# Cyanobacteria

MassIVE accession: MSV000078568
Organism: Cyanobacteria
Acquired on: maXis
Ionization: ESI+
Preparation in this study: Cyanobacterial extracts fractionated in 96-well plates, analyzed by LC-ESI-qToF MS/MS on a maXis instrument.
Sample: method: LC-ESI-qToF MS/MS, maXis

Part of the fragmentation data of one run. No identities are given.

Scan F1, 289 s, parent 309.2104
<peaks>
235.129=999
149.093=822
167.102=263
293.212=219
150.097=197
166.098=190
236.130=184
121.061=163
153.055=144
207.097=135
206.122=122
307.190=121
165.052=119
291.192=113
230.076=108
136.973=99
181.096=99
163.112=97
110.973=95
149.136=95
224.991=95
109.026=93
</peaks>

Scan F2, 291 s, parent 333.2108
<peaks>
246.159=999
207.097=211
205.120=182
287.158=151
247.161=110
278.151=99
313.174=97
331.187=87
217.081=82
248.166=60
245.153=51
173.095=50
209.114=50
263.163=48
315.190=45
331.232=44
314.174=43
205.032=41
275.167=41
134.069=39
129.066=39
103.056=37
</peaks>

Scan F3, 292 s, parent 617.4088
<peaks>
333.203=999
309.202=382
246.156=207
334.204=196
331.156=190
349.160=172
332.188=163
149.094=156
287.157=138
347.140=136
288.154=128
310.205=119
331.187=107
195.096=85
245.742=84
263.168=82
264.147=81
360.266=81
574.770=81
206.128=79
468.219=79
261.087=77
</peaks>

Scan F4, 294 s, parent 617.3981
<peaks>
333.203=999
309.202=529
334.209=279
331.183=244
315.191=166
287.160=164
221.112=140
207.098=130
307.160=124
149.093=102
313.171=98
332.188=79
325.170=76
503.280=76
246.155=74
263.165=74
307.196=64
615.316=62
316.195=61
349.167=61
135.041=60
335.251=60
</peaks>

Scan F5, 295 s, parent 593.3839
<peaks>
309.203=999
310.209=216
207.100=149
307.157=121
149.092=116
325.170=55
211.068=53
308.167=51
292.197=49
576.358=49
263.194=48
343.178=43
221.117=39
291.191=38
308.803=38
388.197=38
169.093=38
196.070=35
148.091=35
279.163=35
333.163=35
500.251=35
</peaks>

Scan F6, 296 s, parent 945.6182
<peaks>
331.159=999
349.170=579
291.127=519
503.269=496
635.382=407
355.185=340
223.067=308
211.062=300
325.170=269
491.267=237
347.153=235
367.175=231
351.167=229
332.160=217
269.103=199
229.073=190
309.138=190
307.156=180
383.171=176
664.396=172
423.210=164
213.079=154
</peaks>

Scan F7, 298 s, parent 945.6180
<peaks>
331.156=999
349.168=894
223.064=347
635.389=301
332.159=295
307.159=281
251.093=273
291.124=257
309.138=240
211.061=229
371.156=218
491.268=200
325.168=199
307.122=186
641.372=186
479.262=162
350.171=157
463.233=156
355.188=153
261.112=145
623.353=145
395.180=142
</peaks>

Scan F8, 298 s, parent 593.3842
<peaks>
309.202=999
207.098=668
310.204=271
291.188=91
307.160=91
208.106=72
325.169=61
311.204=59
308.159=52
326.172=52
316.163=45
343.176=45
251.058=45
195.099=44
235.169=44
411.241=44
292.196=42
478.285=42
591.354=41
155.100=41
316.202=41
81.090=40
</peaks>

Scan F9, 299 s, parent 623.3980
<peaks>
315.191=999
309.201=461
333.202=397
334.208=318
316.194=187
207.098=182
310.206=165
208.101=118
313.174=116
349.163=114
206.123=104
288.159=89
335.213=87
291.193=80
287.161=69
311.202=69
341.212=69
337.178=62
247.129=61
331.158=61
337.103=59
462.787=55
</peaks>

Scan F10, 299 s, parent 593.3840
<peaks>
309.203=999
207.097=306
310.204=141
307.160=92
291.195=75
315.191=60
325.173=41
316.202=40
325.232=39
329.247=33
481.289=33
517.331=33
233.132=33
160.052=32
283.164=32
311.209=31
165.058=30
323.112=30
153.008=29
211.064=29
299.205=29
195.068=28
</peaks>

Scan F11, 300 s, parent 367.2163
<peaks>
291.192=999
292.195=360
365.131=341
247.082=329
195.096=306
289.153=287
229.074=264
365.167=260
177.058=230
223.057=226
254.088=207
304.208=207
350.250=199
275.114=195
255.083=191
305.173=191
169.081=188
237.087=188
195.057=184
152.010=176
221.111=176
251.129=176
</peaks>

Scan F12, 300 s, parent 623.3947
<peaks>
315.192=999
333.204=449
309.203=329
207.099=309
334.205=302
313.173=274
316.196=258
310.203=231
288.159=118
208.103=111
337.174=100
311.205=96
335.207=90
337.098=79
325.169=71
275.199=69
317.210=69
247.166=67
331.158=67
291.123=59
595.009=58
355.191=57
</peaks>

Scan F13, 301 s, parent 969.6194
<peaks>
349.167=999
331.157=770
367.178=338
332.157=298
350.172=214
665.390=171
241.078=166
639.343=162
337.175=154
371.164=153
641.367=148
525.249=142
503.268=139
659.379=139
543.295=128
293.109=122
315.195=122
583.339=121
297.132=116
211.062=115
429.245=115
291.125=113
</peaks>

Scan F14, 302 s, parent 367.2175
<peaks>
291.192=999
365.136=757
229.077=403
307.152=403
240.179=376
211.062=367
347.130=321
154.100=312
297.191=312
203.005=261
174.993=252
147.986=243
289.187=243
157.087=238
328.049=234
207.132=229
229.038=229
325.167=229
108.999=225
223.063=220
259.250=220
310.218=220
</peaks>

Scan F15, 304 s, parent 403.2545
<peaks>
401.233=999
205.087=551
133.102=504
344.237=332
400.268=314
343.222=310
323.130=276
365.258=263
230.084=258
229.078=246
251.206=246
201.161=233
215.066=233
271.128=228
164.108=224
401.356=224
309.210=220
287.096=215
312.082=215
301.150=211
165.063=207
332.179=202
</peaks>

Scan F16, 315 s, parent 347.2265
<peaks>
345.241=999
345.201=956
289.105=816
307.151=687
268.861=677
124.144=645
233.010=623
317.197=623
319.690=591
235.136=559
149.948=548
305.145=516
345.295=516
183.112=494
271.212=483
301.212=483
300.094=473
259.202=462
127.075=451
141.893=451
281.094=451
285.109=451
</peaks>

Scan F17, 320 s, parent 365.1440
<peaks>
363.212=999
286.317=253
310.677=243
316.228=229
261.147=193
328.385=186
271.144=183
304.332=183
187.155=179
304.131=179
345.210=179
133.101=176
123.080=172
333.242=158
349.264=158
180.138=155
201.162=155
214.008=155
345.062=151
277.101=148
281.128=148
288.165=148
</peaks>

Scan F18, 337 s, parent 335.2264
<peaks>
206.128=999
135.077=260
333.200=183
234.158=179
207.131=127
289.181=120
235.154=108
333.123=102
260.209=93
237.123=83
215.146=81
285.160=81
259.167=76
235.130=74
261.148=74
271.141=73
287.231=72
265.174=70
318.183=70
181.061=66
333.039=66
224.149=65
</peaks>

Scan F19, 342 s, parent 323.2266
<peaks>
163.108=999
166.094=451
235.131=343
305.202=224
285.281=219
277.168=206
257.114=200
207.102=195
282.245=187
321.233=171
149.135=166
109.101=161
164.115=153
217.114=153
150.134=142
162.100=140
183.139=140
260.884=137
91.057=134
121.099=134
107.091=132
116.004=132
</peaks>

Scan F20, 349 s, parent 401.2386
<peaks>
323.220=999
163.075=293
341.211=248
324.223=245
133.103=233
259.205=219
283.263=219
321.226=216
145.100=210
399.266=198
192.135=168
106.033=160
202.166=160
362.121=160
131.088=157
243.097=157
160.990=154
268.170=151
321.167=148
333.166=148
107.050=145
176.016=142
</peaks>

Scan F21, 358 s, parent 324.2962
<peaks>
324.292=999
210.183=290
322.244=215
212.198=198
226.182=161
207.102=135
125.097=118
187.117=118
181.066=110
251.213=110
160.127=104
249.110=98
155.125=94
164.111=92
283.211=92
291.062=92
306.113=92
170.189=90
237.050=90
277.181=90
135.062=88
165.818=88
</peaks>

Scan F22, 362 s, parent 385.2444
<peaks>
342.240=999
302.203=892
383.216=824
282.143=810
370.266=810
346.658=797
308.059=770
165.099=743
256.142=743
175.075=729
132.086=716
119.055=702
119.092=702
249.141=702
332.268=702
262.174=689
306.221=689
150.090=675
267.083=675
336.882=675
382.279=675
302.229=662
</peaks>

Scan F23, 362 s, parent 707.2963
<peaks>
365.136=999
366.140=203
361.233=112
263.174=82
262.175=80
362.241=67
364.282=65
301.043=56
286.873=54
298.208=52
310.214=48
285.204=48
405.942=48
369.192=43
413.099=43
259.962=42
161.128=40
367.138=40
345.203=39
363.221=39
372.286=39
481.230=39
</peaks>

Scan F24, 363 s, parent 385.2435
<peaks>
319.195=999
257.116=806
383.225=752
210.956=698
69.032=655
283.047=634
260.293=580
197.088=559
136.972=526
175.078=505
169.151=494
263.181=494
302.288=473
306.210=473
150.088=462
272.204=451
383.272=451
135.039=441
265.187=441
291.218=441
293.232=441
210.113=430
</peaks>

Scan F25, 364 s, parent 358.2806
<peaks>
356.294=999
105.068=637
288.918=628
192.110=491
208.069=475
105.030=443
201.129=427
201.090=419
187.145=411
215.136=379
159.111=370
283.060=370
153.126=362
190.093=354
175.104=346
215.067=346
346.202=346
350.884=346
153.052=338
228.088=338
355.428=338
201.155=330
</peaks>

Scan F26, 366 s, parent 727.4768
<peaks>
365.133=999
302.208=878
479.164=691
319.181=604
321.197=593
509.916=593
361.238=560
513.166=549
427.180=538
295.270=527
226.956=516
385.233=516
401.220=516
303.215=494
505.284=494
434.276=483
690.313=483
279.119=472
390.230=472
389.285=461
391.151=461
710.730=461
</peaks>

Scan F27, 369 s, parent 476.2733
<peaks>
316.186=999
343.223=572
417.239=433
232.130=352
205.197=327
441.259=327
203.104=314
346.191=302
455.367=302
416.247=289
254.139=283
313.246=283
337.211=283
392.155=283
172.987=276
351.155=276
418.411=270
473.193=270
269.024=264
349.665=264
474.427=264
328.201=258
</peaks>

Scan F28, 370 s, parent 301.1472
<peaks>
161.098=999
299.155=923
285.223=891
245.076=880
245.223=836
217.162=750
207.086=630
160.145=619
183.119=608
171.045=598
195.070=598
121.102=587
167.115=587
145.101=576
133.096=565
159.126=565
243.062=565
85.118=554
175.143=543
179.105=543
249.069=543
220.937=521
</peaks>

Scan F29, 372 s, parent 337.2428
<peaks>
149.094=999
194.127=339
319.225=246
148.084=150
263.159=146
279.252=146
335.118=114
150.098=110
279.183=108
295.167=108
66.982=104
205.151=104
291.251=102
178.127=100
91.055=98
207.100=98
165.129=96
177.143=96
222.150=96
225.002=94
239.113=92
293.258=92
</peaks>

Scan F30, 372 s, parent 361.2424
<peaks>
231.097=999
359.217=547
191.066=477
233.115=447
245.110=373
189.167=318
279.242=298
302.204=298
330.186=293
156.138=288
265.189=283
300.226=283
342.209=283
215.142=268
210.176=263
190.088=259
213.163=259
305.823=259
136.077=254
192.074=254
241.192=249
285.136=249
</peaks>

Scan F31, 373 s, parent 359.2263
<peaks>
191.067=999
215.141=933
341.204=771
235.127=533
342.212=461
233.119=457
231.096=423
216.107=385
215.102=347
353.206=347
105.076=300
245.111=290
255.171=290
121.096=281
131.051=271
145.020=262
183.126=262
217.118=262
110.969=257
213.173=257
357.145=257
95.089=247
</peaks>

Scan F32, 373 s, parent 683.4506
<peaks>
361.231=999
371.162=949
597.313=862
388.290=787
312.204=711
257.120=662
333.202=662
289.227=637
539.166=637
679.476=637
420.216=624
417.226=612
403.266=599
383.205=587
450.145=587
568.165=587
291.231=574
331.174=574
131.038=562
402.245=562
581.305=562
225.068=549
</peaks>

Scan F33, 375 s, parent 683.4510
<peaks>
227.061=999
371.159=813
119.087=673
665.817=673
482.258=662
647.402=650
223.191=639
228.126=627
257.107=616
123.079=604
676.971=592
441.247=581
681.393=569
403.260=557
406.175=557
337.237=546
437.292=546
326.167=534
592.389=534
257.040=522
259.112=522
575.232=500
</peaks>

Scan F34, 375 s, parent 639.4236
<peaks>
361.237=999
301.139=818
360.220=774
359.217=609
554.304=406
365.140=362
362.301=324
362.236=318
513.743=318
201.115=302
239.099=296
191.071=291
113.058=285
261.154=285
302.158=285
221.002=280
317.126=280
183.069=274
342.140=274
353.200=274
355.983=274
361.354=274
</peaks>

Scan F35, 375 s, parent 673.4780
<peaks>
359.218=999
191.068=325
337.234=245
257.109=220
361.231=200
360.216=160
357.171=154
235.129=111
362.235=103
341.197=87
245.109=86
359.171=86
196.968=73
187.069=72
132.010=70
413.256=68
231.103=66
393.255=65
327.149=64
413.167=64
274.180=61
338.224=61
</peaks>

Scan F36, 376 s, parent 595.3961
<peaks>
321.200=999
319.225=773
301.140=434
353.196=427
257.106=421
337.230=421
509.274=402
310.873=396
576.421=377
297.240=364
215.103=358
272.042=346
193.115=314
280.200=314
355.217=308
355.701=308
317.207=302
133.087=295
279.231=295
285.186=295
335.189=295
355.292=295
</peaks>

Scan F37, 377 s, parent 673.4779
<peaks>
359.216=999
360.221=200
337.234=198
361.233=187
257.107=169
191.068=126
258.118=115
341.203=113
231.098=91
338.233=87
363.242=75
173.058=73
138.842=69
671.165=69
670.364=66
273.149=63
400.017=62
238.129=60
223.137=57
329.203=57
350.182=57
369.216=57
</peaks>

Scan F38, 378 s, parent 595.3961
<peaks>
301.142=999
155.063=723
320.223=723
257.106=683
592.342=622
123.112=591
353.190=550
291.227=520
321.202=520
171.049=509
133.103=489
263.006=489
538.362=489
337.228=479
401.196=469
575.346=469
109.102=459
235.251=459
498.302=459
526.286=459
199.062=449
200.100=449
</peaks>

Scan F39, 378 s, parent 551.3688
<peaks>
239.091=999
467.680=473
271.186=413
344.692=406
231.178=383
272.206=383
493.272=376
219.133=368
287.146=368
223.036=353
377.170=353
405.144=346
273.120=338
171.100=331
245.142=331
194.001=315
532.302=315
159.000=308
257.106=308
357.211=308
511.363=308
197.037=300
</peaks>

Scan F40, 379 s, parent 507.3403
<peaks>
239.098=999
311.231=822
365.101=700
230.112=644
177.177=622
317.658=522
491.246=511
133.094=500
355.191=500
389.020=500
231.139=489
335.183=489
463.283=489
257.114=477
317.104=477
354.198=477
135.118=466
291.200=466
438.229=466
303.188=455
407.198=455
59.979=444
</peaks>

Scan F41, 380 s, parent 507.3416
<peaks>
421.214=999
349.154=912
373.269=840
142.066=825
179.114=811
185.094=811
215.083=767
486.072=767
155.102=753
409.265=738
239.099=724
387.800=724
236.165=709
337.159=695
105.068=680
313.137=680
137.091=666
463.215=651
300.194=622
136.082=608
139.887=608
454.038=608
</peaks>

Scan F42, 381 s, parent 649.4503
<peaks>
337.234=999
235.129=348
338.235=261
335.188=120
236.138=84
649.455=75
177.126=64
353.201=56
339.241=56
631.413=50
319.224=45
498.120=44
333.204=41
354.200=41
381.197=41
257.098=38
369.188=38
61.007=37
374.231=37
176.111=36
264.043=36
339.183=36
</peaks>

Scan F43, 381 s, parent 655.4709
<peaks>
337.233=999
338.239=792
319.219=360
235.130=312
339.240=276
341.206=199
342.207=138
207.020=109
586.258=109
478.276=107
321.232=103
375.245=103
207.094=98
253.055=98
353.206=98
194.135=96
302.076=96
263.820=94
247.135=92
341.247=92
301.153=90
314.223=90
</peaks>

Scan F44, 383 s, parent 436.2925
<peaks>
349.237=999
337.235=544
350.244=341
359.217=267
229.073=225
367.246=225
366.246=216
338.236=195
308.202=171
211.065=168
335.183=156
348.227=154
390.232=147
418.266=147
421.364=147
185.084=131
336.196=131
371.217=129
198.089=120
283.147=113
381.222=110
195.098=106
</peaks>

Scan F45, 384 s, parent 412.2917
<peaks>
337.233=999
338.238=195
185.080=168
198.088=165
186.086=143
269.175=140
338.203=127
105.069=112
298.179=109
177.126=104
284.167=98
212.111=93
409.380=93
410.395=88
394.273=84
270.179=82
319.222=80
157.110=79
276.206=78
333.206=74
175.149=73
372.989=72
</peaks>

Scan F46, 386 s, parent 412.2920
<peaks>
337.233=999
185.079=476
105.072=208
269.174=202
284.164=181
394.269=167
177.120=153
198.086=143
298.179=140
338.233=128
257.190=119
286.174=119
271.154=118
226.114=108
286.197=104
270.182=101
353.198=101
187.150=94
301.161=90
170.060=87
141.071=83
307.192=80
</peaks>

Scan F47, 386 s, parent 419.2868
<peaks>
319.224=999
338.239=734
337.233=656
298.300=626
417.229=626
417.289=617
279.057=588
218.170=509
362.690=509
387.812=500
263.943=489
273.090=489
237.074=480
177.132=460
193.055=450
305.100=440
338.106=440
353.232=440
123.009=431
207.263=431
276.190=431
359.208=431
</peaks>

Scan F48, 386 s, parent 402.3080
<peaks>
315.250=999
316.258=236
332.247=236
400.302=124
239.097=111
370.693=111
346.142=105
274.214=102
219.097=100
356.298=100
314.244=98
363.213=96
211.074=93
281.277=93
217.075=85
348.252=85
207.148=84
325.258=84
183.021=82
337.112=82
400.289=82
234.187=80
</peaks>

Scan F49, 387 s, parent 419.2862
<peaks>
338.241=999
319.225=888
331.219=722
197.046=674
403.169=563
337.235=515
207.098=500
345.169=460
417.272=460
155.011=420
335.183=420
275.087=397
307.140=397
351.213=397
398.311=397
341.147=388
404.307=373
112.049=365
322.250=365
359.198=357
109.103=349
121.061=349
</peaks>

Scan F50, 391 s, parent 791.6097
<peaks>
436.279=999
412.279=790
310.175=569
350.207=441
378.296=328
402.295=306
311.179=267
403.303=254
413.282=196
185.081=185
390.241=176
418.265=161
434.248=157
274.211=154
410.255=146
309.200=126
429.718=121
414.289=106
345.214=104
437.290=104
420.151=93
420.289=93
</peaks>

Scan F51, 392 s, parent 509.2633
<peaks>
507.333=999
211.063=229
201.053=173
149.026=137
507.183=124
335.187=116
355.187=107
231.062=105
460.350=103
219.089=101
262.113=101
133.071=98
279.093=98
131.113=96
207.140=96
224.948=96
327.206=96
233.195=94
296.146=94
337.076=94
428.205=94
506.318=94
</peaks>

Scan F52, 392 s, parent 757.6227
<peaks>
402.297=999
384.286=318
378.296=297
403.305=228
276.193=204
275.223=195
360.289=185
356.254=154
375.246=141
385.284=141
418.276=128
377.271=119
235.190=114
379.302=107
444.178=107
236.192=95
306.283=91
367.982=91
401.739=91
353.202=88
412.288=88
335.284=86
</peaks>

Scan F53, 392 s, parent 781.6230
<peaks>
402.298=999
403.300=627
384.285=221
356.252=197
310.184=183
275.220=165
276.193=150
418.274=144
316.227=136
412.282=128
456.208=122
394.270=118
701.080=116
356.347=110
307.217=108
196.139=104
248.165=102
494.573=102
465.200=97
469.322=97
424.187=95
514.307=95
</peaks>

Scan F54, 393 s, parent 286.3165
<peaks>
181.053=999
284.296=791
284.329=760
171.799=676
243.134=645
264.118=541
173.090=531
238.929=520
81.078=510
167.081=510
207.094=500
120.054=489
211.144=489
189.132=479
245.112=479
268.290=468
202.900=458
173.061=437
254.313=437
158.206=427
229.077=427
266.245=427
</peaks>

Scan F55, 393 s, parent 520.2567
<peaks>
165.068=999
364.699=914
165.050=795
251.030=795
505.351=779
517.368=745
105.068=728
233.077=711
277.105=711
395.279=711
425.701=711
144.087=694
229.080=694
299.915=694
387.194=694
455.278=694
457.123=694
147.983=677
256.065=660
288.209=660
335.193=660
338.004=660
</peaks>

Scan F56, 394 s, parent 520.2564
<peaks>
157.024=999
326.170=965
517.364=947
434.221=896
454.361=896
144.054=844
235.130=844
264.134=827
303.832=827
517.317=827
220.174=810
359.020=810
110.067=775
432.221=775
217.099=758
323.001=758
169.016=723
206.059=723
479.216=723
259.072=689
360.080=689
483.342=689
</peaks>

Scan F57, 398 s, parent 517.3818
<peaks>
460.214=999
245.120=832
238.184=763
402.712=735
270.135=721
147.043=680
370.257=680
263.106=666
311.252=638
312.883=638
423.264=638
464.938=638
483.215=638
138.132=624
227.129=624
173.087=610
280.210=610
482.330=610
245.956=596
137.058=582
191.077=582
192.060=582
</peaks>

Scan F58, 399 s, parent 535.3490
<peaks>
332.222=999
464.303=954
237.146=838
337.181=794
457.245=544
229.044=490
276.128=482
489.363=482
299.126=473
356.245=473
164.082=455
357.159=455
357.016=446
253.232=437
260.912=437
282.243=437
313.200=437
208.099=428
288.855=419
356.907=410
486.927=410
518.295=410
</peaks>

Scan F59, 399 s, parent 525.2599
<peaks>
522.244=999
523.239=624
469.184=325
470.180=210
348.847=179
405.156=167
166.107=161
408.246=161
337.123=158
146.130=152
167.081=145
439.463=145
185.062=139
311.248=139
288.043=136
311.164=136
487.200=136
323.193=133
173.082=130
176.024=130
226.958=130
131.086=127
</peaks>

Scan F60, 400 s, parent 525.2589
<peaks>
522.237=999
523.237=462
469.180=189
270.315=186
201.052=171
522.594=171
498.501=159
502.901=152
470.192=144
93.075=142
133.064=139
355.149=132
459.038=132
126.069=129
285.734=127
331.228=127
268.166=122
277.134=122
319.302=122
319.910=122
509.223=122
252.959=119
</peaks>

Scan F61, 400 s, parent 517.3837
<peaks>
490.288=999
140.076=884
316.952=819
482.711=786
515.338=786
279.218=770
397.159=754
469.157=721
143.088=704
368.058=704
473.187=688
229.116=672
155.199=655
223.095=655
239.177=655
466.238=655
298.176=639
417.738=622
451.205=622
515.629=622
163.005=606
471.211=606
</peaks>

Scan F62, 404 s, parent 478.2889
<peaks>
476.206=999
353.128=500
162.047=441
318.199=311
418.257=302
254.116=277
421.322=277
316.088=252
476.313=235
279.202=231
291.075=231
274.124=223
475.308=218
165.050=214
318.254=214
339.260=214
376.205=214
207.177=210
207.105=201
311.193=201
416.240=201
475.804=201
</peaks>

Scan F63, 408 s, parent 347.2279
<peaks>
260.174=999
221.114=800
301.177=180
261.177=112
222.118=102
219.137=93
180.113=79
292.165=61
329.208=60
302.181=54
220.143=53
209.116=52
345.199=49
259.168=48
235.129=41
289.179=41
261.146=41
121.104=37
223.128=36
166.097=32
121.028=31
133.066=31
</peaks>
